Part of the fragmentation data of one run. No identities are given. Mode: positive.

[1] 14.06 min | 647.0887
133.0858 46
166.0845 20
177.1128 49
188.1044 41
210.1168 44
254.1446 25
311.2872 24
331.1777 26
333.1896 38
337.1075 100
377.2101 39
421.2396 25
479.2451 21
511.1535 19
587.5485 21
602.7037 31
611.4302 26
611.9431 27
613.3329 31
644.4938 21
645.4254 18
645.4944 48

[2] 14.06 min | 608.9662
101.0753 38
115.1129 35
117.0898 29
158.9619 41
173.1503 24
206.8923 34
214.1507 27
216.9220 100
218.9243 24
226.9565 49
233.1702 28
295.1515 23
307.1153 25
307.1706 26
337.1088 74
347.2244 27
355.0673 37
365.1370 27
369.2548 28
427.3142 23
489.3235 41
494.3033 24
505.3324 28
543.3669 24
606.3909 39
606.8795 30
607.3814 36
607.4440 58

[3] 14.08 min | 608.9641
115.1101 65
116.1172 53
173.1519 100
185.1337 59
200.9554 52
208.8845 58
216.9207 44
218.9166 92
219.0562 39
221.1364 41
223.0900 50
226.9459 86
261.0384 43
289.2337 73
295.1524 39
311.2171 63
337.1115 46
369.2566 40
371.2361 43
373.1523 46
487.3299 43
489.3374 52
503.3520 43
566.5662 47
597.6313 39
606.3929 78
606.4332 47
607.4146 44

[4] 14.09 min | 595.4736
133.0871 9
138.9037 9
146.9998 9
155.0630 9
206.8949 9
216.9230 15
226.9470 13
232.1213 9
255.1519 18
263.1149 8
266.8472 15
282.2830 18
309.3182 11
310.3084 100
311.3114 21
313.1972 61
327.3359 18
328.3336 13
400.3143 9
428.2289 9
469.3139 11
507.3294 11
525.1534 9
573.3592 22
573.7023 14
574.0319 15
593.4291 11
593.6862 11

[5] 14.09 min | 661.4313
144.0784 40
188.1036 79
189.1057 38
210.1252 56
216.9267 53
221.1098 44
232.1315 58
254.1501 83
287.1479 36
289.1590 53
311.2948 46
312.3057 48
333.1823 38
344.7624 36
353.8948 37
377.2226 88
421.2632 36
485.3287 36
523.3297 37
526.9755 37
595.3404 45
617.4016 37
618.3779 67
624.3480 40
658.3598 47
658.4649 47
659.4812 100
659.5395 49

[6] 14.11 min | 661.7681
133.0869 57
144.0792 39
166.0906 62
175.0988 36
177.1125 67
188.1035 35
210.1167 38
226.9493 43
232.1280 79
235.7932 38
251.0289 36
254.1482 34
283.1753 41
289.1604 31
311.2920 100
333.1869 67
344.2596 39
375.1919 34
377.2131 59
421.2417 38
435.2238 35
455.3443 32
480.2499 32
525.2996 31
628.9134 33
659.4748 45

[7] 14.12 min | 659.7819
133.0801 41
144.0754 37
166.0939 29
177.1116 86
188.1045 100
199.0982 24
210.1161 38
221.1392 30
226.9528 36
232.1292 25
254.1391 38
283.1750 54
311.2991 54
313.3092 23
375.1962 24
377.2149 48
421.2436 52
457.3075 28
617.7164 34
656.4769 35
657.4608 37

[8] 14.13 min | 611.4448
173.1572 65
200.9534 42
216.9213 95
226.9499 78
231.1927 33
588.0349 100
588.3664 53
588.7010 30
609.4338 31

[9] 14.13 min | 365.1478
123.0427 24
150.0626 21
158.9636 100
159.9698 16
195.0895 24
226.9559 30
241.0495 15
243.1029 37
251.0475 15
251.1243 18
253.1508 18
309.1734 16
321.1800 15
363.2073 18

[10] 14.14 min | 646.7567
133.0858 20
133.0988 20
144.0768 28
158.9645 18
175.0972 18
177.1124 42
232.1316 20
251.0327 23
375.2012 19
377.2208 43
419.2220 20
421.2354 21
443.2982 18
602.7173 23
603.0377 20
603.3616 18
611.4254 100
611.9321 70
612.4229 38
643.4789 30
644.4390 20
644.4822 30

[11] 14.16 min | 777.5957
133.0839 65
226.9486 82
775.5557 100

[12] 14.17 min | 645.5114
133.0866 21
602.6999 34
603.0428 17
611.4240 100
611.9263 67
612.4256 30
643.4739 25

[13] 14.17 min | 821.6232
133.0862 26
158.9590 27
177.1125 25
216.9212 61
226.9533 100
764.5582 30
819.5787 27

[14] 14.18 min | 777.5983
226.9532 100
775.5375 65
775.5818 57

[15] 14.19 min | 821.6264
226.9480 100
362.9240 27
764.5587 37

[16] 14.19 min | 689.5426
158.9612 35
216.9235 58
226.9511 100
646.7312 49
647.0575 27
647.4064 35
670.6579 21
686.4471 44
686.9777 18
687.1242 22
687.4976 18

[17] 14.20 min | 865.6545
226.9515 100
362.9312 27
420.8862 21
430.9144 36
624.8470 18

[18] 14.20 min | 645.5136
226.9513 15
265.1645 15
377.2476 14
574.0278 14
602.7051 19
603.0252 14
603.0776 16
611.4229 100
611.9251 93
612.4274 55
626.6196 21
641.9274 17
643.4663 18

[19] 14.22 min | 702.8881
158.9643 23
159.9639 1
226.9508 100
227.9541 4
228.9574 2
294.9389 7
311.2913 3
333.2001 1
362.9262 15
363.9321 1
430.9090 6
632.7171 1
633.4382 1
676.4203 1
676.7498 2
677.0944 2
700.4680 1

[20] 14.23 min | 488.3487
133.0844 19
158.9630 58
177.1139 27
216.9249 26
217.0510 10
226.9512 31
243.1480 9
261.1227 9
283.1781 10
358.2090 10
365.1232 9
377.2198 24
421.2307 17
444.3486 100
445.3502 42
446.3449 13
465.2586 9
469.3285 8
481.2637 50
483.2549 11
485.3439 20

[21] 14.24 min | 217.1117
95.0828 44
110.0560 48
113.0576 62
126.0915 72
140.0709 49
144.0792 68
149.0885 57
152.0718 55
161.1193 64
174.0998 75
176.1100 50
215.1288 100

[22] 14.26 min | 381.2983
112.0749 22
126.0918 36
152.0734 4
166.0865 6
178.0854 12
178.1236 9
180.1024 13
181.1006 5
182.1176 9
206.1156 14
208.1370 6
225.1633 13
234.1151 49
235.1191 7
235.1408 9
236.1279 21
263.1404 15
263.1739 8
265.1571 6
279.1731 29
280.1731 4
291.1734 100
292.1718 14
293.1888 10
308.1948 5
322.2160 5
336.2293 96
337.2358 23

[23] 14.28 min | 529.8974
117.1173 13
118.0990 14
133.0845 100
144.0775 26
146.0915 21
155.0923 15
177.1114 64
188.1015 30
195.1210 13
210.1193 13
221.1389 35
222.1433 16
239.1278 13
333.1826 18
375.2032 14
377.2128 43
435.2182 12
481.2603 21
482.2622 23
515.5649 13
525.2904 42
527.4311 22

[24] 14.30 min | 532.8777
104.1255 45
123.1176 41
133.0939 58
144.0782 43
177.1137 100
188.1038 62
235.9707 43
236.1770 45
261.1309 66
283.1679 64
289.1621 64
420.2338 45
457.3207 48
473.3174 45
523.2734 56
525.2883 66
529.3654 48
529.6758 40
531.0253 42
531.3135 39

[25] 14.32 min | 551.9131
99.1202 15
102.0694 13
133.0867 100
134.0921 19
144.0794 38
177.1140 44
188.1037 39
221.1376 48
283.1739 52
284.1821 14
289.0814 12
289.1611 16
327.2061 16
333.1887 34
349.1850 15
377.2136 26
419.2268 13
422.2430 13
429.2865 15
435.2766 15
479.2520 12
481.2656 13
525.2929 22
527.3777 15
529.3337 12

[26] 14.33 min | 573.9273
113.1313 32
117.0920 32
117.9871 66
124.0772 38
133.0847 36
144.0729 43
166.0917 60
177.1158 100
188.1008 71
196.1206 34
201.1384 34
221.1347 52
222.1427 45
253.1391 35
253.2784 33
265.1717 36
283.2607 50
304.2264 37
305.6728 47
309.1874 45
377.2169 32
463.2503 37
469.3461 52
469.3933 42
483.3526 39
569.3289 34

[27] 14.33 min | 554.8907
119.1245 69
133.0833 49
151.0821 44
155.0986 40
177.1106 100
197.1171 40
221.1424 42
222.1343 39
248.0657 39
283.1748 66
295.7244 51
309.1485 39
333.1985 63
337.0479 52
377.2184 45
417.0497 41
421.2598 44
436.2328 46
458.7699 40
507.2830 47
513.8804 44
515.1929 42
525.2966 67
540.9727 42
551.8597 59
552.3049 40

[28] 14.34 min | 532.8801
107.0519 49
133.0855 100
142.9915 43
144.0764 45
166.0847 51
177.1123 53
205.0380 44
239.1442 47
244.9255 42
261.1443 42
296.1526 50
298.6942 46
316.2301 41
322.1712 43
333.1867 60
368.4560 53
377.2218 46
401.9654 47
417.1523 53
421.2402 80
452.6731 46
462.5612 54
471.3351 50
482.2629 66
504.3447 44

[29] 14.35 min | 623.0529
125.9908 9
168.0046 7
287.9535 6
289.9494 10
290.9328 9
291.9404 8
292.9222 9
329.9634 9
331.9561 19
351.9614 15
371.9733 6
373.9633 10
391.9776 9
393.9717 36
394.9791 6
395.9682 7
411.9906 7
413.9787 18
415.9724 20
416.9537 6
455.9915 34
457.9846 7
475.9982 28
477.9896 55
540.0079 100
541.0088 18
558.0165 40
559.0179 6

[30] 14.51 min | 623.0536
269.9375 4
287.9471 6
289.9413 8
291.9420 4
331.9554 13
351.9611 11
352.9431 4
353.9519 6
373.9640 4
393.9697 22
413.9786 16
415.9748 15
455.9890 24
457.9809 6
475.9929 29
477.9899 41
478.9983 7
540.0060 100
541.0104 15
558.0162 22
559.0220 5

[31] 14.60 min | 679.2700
117.9993 6
169.0222 6
247.2054 7
290.7856 6
337.1009 45
338.1071 15
343.9901 7
344.8536 6
361.8730 6
365.1345 100
366.1344 14
384.0648 6
392.9435 8
406.9140 7
449.1750 6
464.3482 7
485.3669 7
499.4868 6
503.7170 6
516.3080 11
537.9760 6
550.7479 6
578.0807 6
591.1668 7
604.3203 6
613.6904 7
622.0145 9
624.7980 6

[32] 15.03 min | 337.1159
119.0849 53
153.0211 49
166.9625 67
171.0708 49
172.0281 85
186.0518 58
200.8631 58
211.9856 42
215.9073 65
219.8790 45
220.8823 72
221.8585 42
226.8957 100
231.8488 45
233.8947 48
238.8871 63
258.8629 54
258.8856 42
260.9315 50
263.8642 44
268.8441 58
279.0082 43
282.8820 44
292.0883 43
293.1847 46
297.1543 44
317.8908 42
325.8859 45

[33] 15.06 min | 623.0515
289.9419 7
290.9254 6
329.9600 5
331.9552 9
333.9474 5
351.9608 10
393.9703 21
413.9796 10
415.9740 16
455.9868 19
457.9829 6
475.9951 21
477.9915 42
478.9875 6
540.0075 100
541.0076 13
558.0181 41

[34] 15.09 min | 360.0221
105.0340 48
137.9536 6
144.9911 7
149.0590 12
158.9349 6
159.0096 11
163.0758 100
164.0784 10
168.0032 6
188.9161 7
216.9078 7
225.1694 8
241.0865 8
243.9310 7
270.9805 6
278.9430 8
288.9724 7
299.2238 12
301.8618 8
312.9308 7
317.9940 6
341.2156 8
341.8576 6

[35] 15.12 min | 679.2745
145.0042 5
145.0975 4
163.1341 5
191.0735 4
226.9472 4
227.1226 6
244.9809 5
280.8767 5
305.8996 5
337.1071 36
338.0994 4
363.8551 5
365.1379 100
366.1396 21
367.9010 6
369.8920 7
412.8734 8
458.2403 6
487.9616 6
523.5362 4
539.7903 5
582.0674 5
602.0323 5
604.9532 6
609.0137 5
622.0170 6
677.3768 6
679.2798 5

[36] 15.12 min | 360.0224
105.0337 69
116.0019 5
149.0584 18
150.0636 5
163.0747 100
163.1388 4
164.0847 8
172.9915 5
173.0566 5
175.0030 6
185.0140 6
191.1781 5
224.9385 5
229.9429 5
247.9483 5
249.9294 6
250.1074 6
269.2996 5
275.2137 6
276.8995 6
280.9384 6
285.0674 7
288.9918 6
320.8247 6
323.1882 5
325.8988 5
326.8119 4
327.9988 5

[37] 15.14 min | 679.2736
133.9793 6
157.0689 7
249.1541 7
267.0928 7
294.9619 7
335.8472 5
337.1066 63
338.1095 25
350.9471 7
365.1366 100
366.1392 23
367.1522 11
393.9611 8
406.9960 5
433.0762 6
461.0223 8
502.4563 8
518.1746 5
529.8129 6
546.1295 11
551.2197 6
555.7422 6
571.6995 6
603.0638 6
607.1004 7
622.0191 20
647.4794 5
651.9500 5

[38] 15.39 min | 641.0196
132.9885 20
149.0665 17
182.0566 31
243.0470 18
251.9318 18
292.9757 20
326.1632 19
335.9149 28
344.8062 25
382.0191 18
396.7403 17
403.8672 17
440.7661 16
469.5078 20
518.0011 19
526.7701 18
564.7410 22
569.6841 17
601.9468 17
602.0352 100
603.0137 18
621.8077 23
622.0380 41

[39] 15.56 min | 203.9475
97.9947 18
132.9692 22
135.0006 16
142.0899 22
149.9036 31
150.9109 43
154.0741 19
166.9405 25
167.9152 100
179.0078 16
185.9262 32
186.9283 31
194.0358 25

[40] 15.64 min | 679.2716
175.0263 6
243.0929 5
244.0997 5
248.8661 5
337.1032 69
338.1186 12
362.8180 7
365.1374 100
366.1339 13
381.8980 7
381.9762 6
479.0479 5
503.9402 6
504.7394 7
534.6569 7
538.8529 6
550.9664 6
561.8400 5
594.8633 5
608.6595 5
609.9908 5
619.1140 5
622.0248 23
623.0211 7
628.7025 5
635.5496 6
658.4948 7
668.0051 8

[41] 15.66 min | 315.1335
105.0338 26
145.0656 2
149.0079 2
149.0592 100
150.0613 13
203.0569 2
211.9156 2
212.9104 2
220.1332 2
220.8788 2
226.8478 2
231.1464 2
232.9400 2
238.1521 2
249.8450 2
256.9995 2
261.9088 2
264.1409 2
273.1321 2
276.8712 2
286.0678 2
287.9067 2
296.9294 2
313.0527 2
313.1620 3

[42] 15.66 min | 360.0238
105.0331 54
106.0370 5
149.0549 6
150.0643 8
163.0752 100
164.0831 11
167.0468 5
170.0006 5
185.9730 5
206.9279 6
230.0263 5
241.0175 6
243.0885 5
245.9970 5
252.8674 5
259.0169 7
262.1150 6
280.9370 5
287.8360 6
293.2003 4
297.0068 5
300.9785 5
310.8653 4
318.2122 5
336.7557 5
341.8384 8

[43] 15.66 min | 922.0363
105.0352 85
195.0011 84
225.1237 56
239.0130 81
337.1010 64
341.9488 71
380.3795 58
503.8391 58
559.0173 54
590.9715 58
593.7966 76
599.7856 69
622.0320 87
643.6548 63
643.9997 59
658.4984 55
701.5690 60
749.9280 90
759.7866 70
773.5924 54
790.9924 86
808.6818 55
816.5458 58
824.7162 100
825.8596 82
884.8616 54

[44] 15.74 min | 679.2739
160.0121 5
243.0933 6
267.0436 7
296.9234 6
297.0455 5
319.9416 6
337.1024 50
338.1102 8
354.9895 6
365.1339 100
366.1336 18
367.1375 7
417.7480 5
457.7844 5
473.7951 6
495.7585 6
499.8599 5
520.7803 5
540.0084 6
551.8173 8
554.6737 6
572.8937 6
602.0321 10
619.8760 6
622.0302 14
628.7783 8
663.7001 6
663.7592 7

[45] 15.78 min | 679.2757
156.0788 7
243.1075 4
265.9283 4
314.7403 4
331.1840 4
336.9751 4
337.1077 33
338.1045 6
354.8553 4
365.1341 100
366.1478 16
370.9063 4
399.0752 4
433.0521 4
451.3864 4
456.8016 4
459.0510 4
482.8471 4
516.1882 5
537.9019 4
539.9999 5
558.7684 5
562.0176 4
562.7086 6
572.7242 4
616.6315 4
622.0190 7
663.9877 5

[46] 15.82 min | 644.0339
149.0632 28
211.1467 25
220.8896 24
221.9626 25
231.9886 23
266.0193 23
337.1036 49
346.9127 25
359.9406 20
365.1363 46
368.9666 29
381.1300 21
393.9778 26
404.8896 27
413.9776 20
426.8211 28
453.9980 25
454.9398 24
505.2065 20
506.8381 22
507.7970 24
522.0093 22
523.9290 22
602.0195 100
610.3007 21
618.7487 22
622.0308 24

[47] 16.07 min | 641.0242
145.9962 32
152.0412 28
177.0749 26
337.0392 28
337.0943 32
362.9067 29
365.0883 29
365.1613 31
367.0512 29
371.9612 30
388.8741 39
405.0095 34
431.8347 28
497.8021 41
499.9230 32
509.7267 31
510.7445 27
514.2869 38
528.9971 29
537.7532 37
548.8402 31
552.9598 26
574.7454 34
582.0175 48
585.8569 28
602.0193 100
603.0386 65
619.9940 28

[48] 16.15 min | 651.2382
163.0800 2
173.0698 2
209.9060 2
309.9489 2
320.9953 2
337.1042 100
338.0445 2
338.1070 23
346.9368 2
354.0789 2
391.0343 2
429.1556 2
447.8439 2
451.7549 2
469.4981 3
532.8196 3
538.0045 3
554.3832 3
602.0267 3
622.0294 14
624.0545 2
641.9725 2

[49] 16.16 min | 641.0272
149.0577 23
247.0763 11
282.0787 11
318.9950 10
337.0925 16
344.8876 12
366.1264 10
426.8374 11
467.7958 11
486.9534 11
489.7445 12
501.7450 10
518.6095 13
525.9019 12
530.7148 11
541.9944 10
570.7440 13
576.9824 11
602.0229 100
602.0781 12
603.0204 14
603.3594 12
622.7868 12

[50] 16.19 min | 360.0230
105.0344 77
106.0373 6
149.0593 18
163.0762 100
164.0781 7
233.8907 4
255.9799 4
260.1337 3
265.9300 4
272.8955 5
274.0881 3
282.1470 5
294.9948 5
297.8727 3
308.1457 3
334.7848 4
345.8354 3

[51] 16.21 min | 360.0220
105.0339 48
106.0367 7
136.9960 4
149.0599 8
163.0741 100
164.0803 32
182.9505 4
228.0757 4
233.8728 5
233.9884 4
247.9411 5
268.8487 3
287.9321 4
296.2017 4
304.8240 3
304.8506 4
310.1642 3
313.8433 3
319.9932 6
331.9387 4
342.9377 4
352.6829 5

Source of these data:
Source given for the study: Colostethus panamansis
Instrument: maXis
Medium: R2A broth
Setting: ventral skin
Extract: ethyl acetate
Title: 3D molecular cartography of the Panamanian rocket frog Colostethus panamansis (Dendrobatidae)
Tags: Colostethus panamansis, 3D molecular cartography, skin-associated bacteria
